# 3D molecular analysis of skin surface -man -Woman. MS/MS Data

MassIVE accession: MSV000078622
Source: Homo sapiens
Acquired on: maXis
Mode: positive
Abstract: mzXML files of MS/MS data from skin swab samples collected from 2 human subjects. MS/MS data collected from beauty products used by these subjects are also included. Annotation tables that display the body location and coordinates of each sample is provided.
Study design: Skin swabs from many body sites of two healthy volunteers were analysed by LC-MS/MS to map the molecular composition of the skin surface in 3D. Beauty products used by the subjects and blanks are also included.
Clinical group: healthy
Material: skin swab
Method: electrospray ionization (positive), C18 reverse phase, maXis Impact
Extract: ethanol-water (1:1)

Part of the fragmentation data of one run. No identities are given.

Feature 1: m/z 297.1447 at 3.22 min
mz,intensity
109.060,44
127.039,46
132.847,48
182.063,46
211.081,100
212.081,46
213.044,42
223.069,90
237.085,64
249.073,50
257.243,100
279.136,71
295.098,48
295.151,61

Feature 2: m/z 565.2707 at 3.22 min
mz,intensity
102.045,11
110.976,9
181.054,13
199.072,9
219.120,9
257.170,12
308.984,11
320.099,9
338.119,9
339.140,11
399.120,9
405.423,10
563.144,14
565.279,100

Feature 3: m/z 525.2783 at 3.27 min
mz,intensity
101.112,53
182.055,41
187.068,39
190.094,41
219.100,100
220.110,69
267.158,39
281.140,71
283.161,46
291.117,43
329.165,50
356.084,41
390.664,40
523.154,43

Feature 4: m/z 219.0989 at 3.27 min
mz,intensity
99.041,29
128.055,34
131.086,25
141.071,28
157.069,30
159.084,23
173.088,24
189.091,44
190.091,25
201.107,44
202.128,35
203.145,30
217.107,42
219.101,100

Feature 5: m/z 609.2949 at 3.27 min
mz,intensity
218.061,44
251.119,49
263.096,49
279.138,40
365.144,100
366.216,57
367.223,42
484.937,43
497.158,49
517.189,41
566.167,58
600.337,47
606.662,47
607.224,74

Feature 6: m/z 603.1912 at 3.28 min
mz,intensity
145.005,82
167.064,77
171.036,90
222.151,98
249.127,77
278.106,95
289.086,73
331.212,73
360.170,73
397.131,88
397.222,72
460.698,82
462.708,100
547.140,80

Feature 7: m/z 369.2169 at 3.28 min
mz,intensity
157.102,72
175.053,34
196.101,33
203.099,31
209.149,36
271.039,44
333.113,32
349.192,33
350.196,36
367.078,37
367.132,47
367.170,76
367.204,100
367.284,36

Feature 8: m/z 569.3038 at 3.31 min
mz,intensity
136.073,85
181.092,88
225.085,86
237.090,85
275.163,90
309.173,100
311.147,86
336.178,97
365.133,90
439.227,85
473.140,95
559.269,97
566.309,86
567.783,100

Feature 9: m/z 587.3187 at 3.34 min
mz,intensity
276.138,93
290.140,84
319.121,96
325.154,85
338.188,96
375.198,85
414.713,85
453.087,87
492.270,82
505.164,100
525.295,85
543.301,96
567.522,91
585.218,95

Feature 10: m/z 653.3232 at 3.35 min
mz,intensity
198.805,22
262.996,19
263.131,17
283.003,17
302.089,18
337.098,24
351.191,19
368.220,20
470.498,20
499.650,18
644.860,18
650.711,22
651.249,20
653.332,100

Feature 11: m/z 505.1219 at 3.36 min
mz,intensity
133.104,59
146.100,57
163.037,69
265.092,54
265.147,63
273.038,67
295.179,56
326.103,57
343.000,65
360.079,79
371.202,100
382.700,68
489.889,68
502.872,72

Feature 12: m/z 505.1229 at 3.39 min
mz,intensity
102.057,14
162.034,12
191.143,12
209.147,18
211.178,12
213.195,12
267.160,24
277.181,12
284.163,13
373.240,14
419.111,13
478.297,15
502.234,12
505.130,100

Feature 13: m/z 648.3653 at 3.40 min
mz,intensity
181.052,61
185.026,46
209.042,49
262.918,46
270.953,46
308.155,45
339.199,47
347.820,45
367.214,49
393.123,56
573.003,48
594.356,45
631.156,51
631.363,100

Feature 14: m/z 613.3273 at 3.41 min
mz,intensity
130.047,61
137.062,68
169.017,62
196.061,61
265.205,58
282.050,58
322.007,61
323.137,65
366.151,60
527.185,61
533.188,75
610.157,79
610.312,68
611.329,100

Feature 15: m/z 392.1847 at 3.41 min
mz,intensity
85.034,20
94.918,24
167.039,21
167.072,27
177.097,20
221.119,35
244.863,20
260.149,100
296.137,22
326.095,26
372.228,22
375.191,21
382.178,21
390.200,22

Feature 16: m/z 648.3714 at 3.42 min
mz,intensity
156.138,45
212.080,48
258.976,50
268.176,44
337.109,52
367.211,53
375.075,42
395.102,57
401.146,46
405.183,43
535.226,49
605.211,48
631.359,100
636.196,50

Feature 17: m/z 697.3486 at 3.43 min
mz,intensity
123.039,49
142.063,45
181.054,100
183.069,53
189.047,58
222.145,58
233.101,45
366.163,53
395.209,46
440.216,49
462.207,47
520.175,63
676.577,55
693.376,68

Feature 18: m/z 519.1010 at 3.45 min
mz,intensity
228.905,87
267.156,72
272.088,83
297.165,81
300.092,83
307.157,72
317.069,89
321.179,76
426.099,78
437.231,96
439.126,100
480.489,81
501.120,76
517.197,100

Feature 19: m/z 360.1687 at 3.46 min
mz,intensity
137.062,100
185.078,33
194.077,35
252.114,34
265.127,33
295.132,61
337.961,33
343.159,33
349.185,86
349.694,56
357.216,66
357.711,54
358.199,31
358.213,37

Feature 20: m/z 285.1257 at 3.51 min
mz,intensity
95.050,77
141.134,87
163.145,58
165.091,51
173.096,64
174.066,81
179.107,51
192.174,71
195.176,61
223.169,51
264.729,97
265.079,62
283.107,59
283.153,100

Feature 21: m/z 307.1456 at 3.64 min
mz,intensity
110.076,65
118.085,75
125.057,68
129.073,77
149.094,93
157.831,100
167.087,88
174.971,75
193.127,79
240.060,91
245.050,68
269.102,68
280.008,82
280.741,63

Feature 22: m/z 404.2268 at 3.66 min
mz,intensity
153.052,83
165.092,98
167.041,74
181.084,88
235.094,90
261.056,88
307.039,100
331.183,79
351.072,78
367.230,84
394.169,76
395.222,93
395.712,95
402.108,100

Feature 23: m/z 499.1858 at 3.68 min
mz,intensity
151.041,23
166.062,12
221.137,13
248.069,13
282.097,15
283.134,15
305.151,13
311.673,16
337.910,12
438.214,12
447.087,16
473.920,15
497.188,17
499.192,100

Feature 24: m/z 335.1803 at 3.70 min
mz,intensity
99.045,13
129.120,15
137.057,21
214.843,19
245.147,16
248.078,18
251.037,19
261.001,19
282.083,18
303.058,19
319.886,14
321.076,35
333.133,15
335.183,100

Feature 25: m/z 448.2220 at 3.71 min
mz,intensity
135.123,74
237.127,93
247.962,74
282.869,75
285.160,72
307.178,71
329.208,100
395.225,79
413.263,67
429.272,74
434.227,71
435.227,68
437.244,75
445.758,75

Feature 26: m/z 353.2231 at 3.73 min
mz,intensity
137.050,14
163.118,19
173.135,15
195.098,16
198.109,14
229.982,14
252.129,18
255.131,14
295.042,15
308.110,14
337.193,16
345.086,14
351.180,47
353.224,100

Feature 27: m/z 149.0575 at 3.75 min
mz,intensity
105.034,14
106.038,6
108.079,7
123.984,5
130.009,8
132.001,7
135.035,9
149.060,100

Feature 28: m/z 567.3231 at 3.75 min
mz,intensity
95.051,13
133.086,18
181.049,16
239.156,12
267.039,12
343.102,27
353.234,12
357.145,17
382.727,12
470.269,13
492.283,13
545.256,13
565.124,13
567.325,100

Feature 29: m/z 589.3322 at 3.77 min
mz,intensity
137.052,44
206.120,53
221.140,62
239.144,46
379.172,72
381.184,59
426.251,56
486.120,51
494.233,45
556.833,45
578.311,59
580.339,72
582.746,47
587.334,100

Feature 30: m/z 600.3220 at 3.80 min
mz,intensity
213.244,25
287.120,27
387.112,24
389.191,24
417.206,26
481.275,32
495.681,29
541.632,25
576.648,25
597.334,26
597.863,25
598.181,31
598.634,28
600.328,100
